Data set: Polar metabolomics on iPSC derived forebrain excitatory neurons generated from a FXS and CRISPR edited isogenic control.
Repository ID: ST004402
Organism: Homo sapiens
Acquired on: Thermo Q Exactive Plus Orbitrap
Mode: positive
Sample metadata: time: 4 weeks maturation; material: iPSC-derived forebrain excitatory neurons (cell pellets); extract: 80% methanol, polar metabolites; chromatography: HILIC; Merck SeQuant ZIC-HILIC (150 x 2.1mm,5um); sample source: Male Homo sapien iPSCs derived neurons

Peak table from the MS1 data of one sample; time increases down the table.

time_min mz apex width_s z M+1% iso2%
2.94 236.164 7.2e4 137 - - -
2.94 400.080 4.2e4 19 - - -
2.94 185.081 3.7e4 17 - - -
2.97 173.078 1.7e5 20 - - -
2.97 147.055 4.3e4 15 - - -
2.97 164.071 4.0e4 59 - - -
2.97 116.053 3.8e4 10 - - -
2.99 206.139 1.9e5 20 - - -
2.99 225.111 1.8e5 17 - - -
2.99 182.048 1.2e5 46 - - -
2.99 187.098 5.2e4 48 - - -
2.99 208.181 4.4e4 30 - - -
2.99 133.079 3.7e4 14 - - -
2.99 133.101 3.6e4 55 - - -
3.02 298.097 7.8e4 13 - - -
3.02 119.061 7.0e4 12 - - -
3.02 221.017 5.7e4 16 - - -
3.02 182.118 3.8e4 12 - - -
3.04 444.065 1.2e5 46 - - -
3.04 157.134 9.5e4 182 - - -
3.04 104.104 7.4e4 106 - - -
3.04 187.108 5.0e4 32 - - -
3.04 247.094 5.0e4 13 - - -
3.04 200.128 4.7e4 32 - - -
3.04 96.056 4.7e4 23 - - -
3.04 197.128 4.7e4 17 - - -
3.06 304.300 1.6e5 30 - - -
3.06 126.078 9.8e4 25 - - -
3.06 178.109 8.7e4 55 - - -
3.06 195.005 6.9e4 22 - - -
3.06 296.044 5.7e4 12 - - -
3.06 164.107 5.2e4 42 - - -
3.06 257.149 4.5e4 51 - - -
3.06 270.243 4.4e4 26 - - -
3.06 134.064 4.2e4 19 - - -
3.09 206.025 4.2e5 43 - - -
3.09 310.249 1.2e5 30 - - -
3.09 96.045 1.2e5 84 - - -
3.09 176.093 7.0e4 111 - - -
3.09 146.060 5.3e4 62 - - -
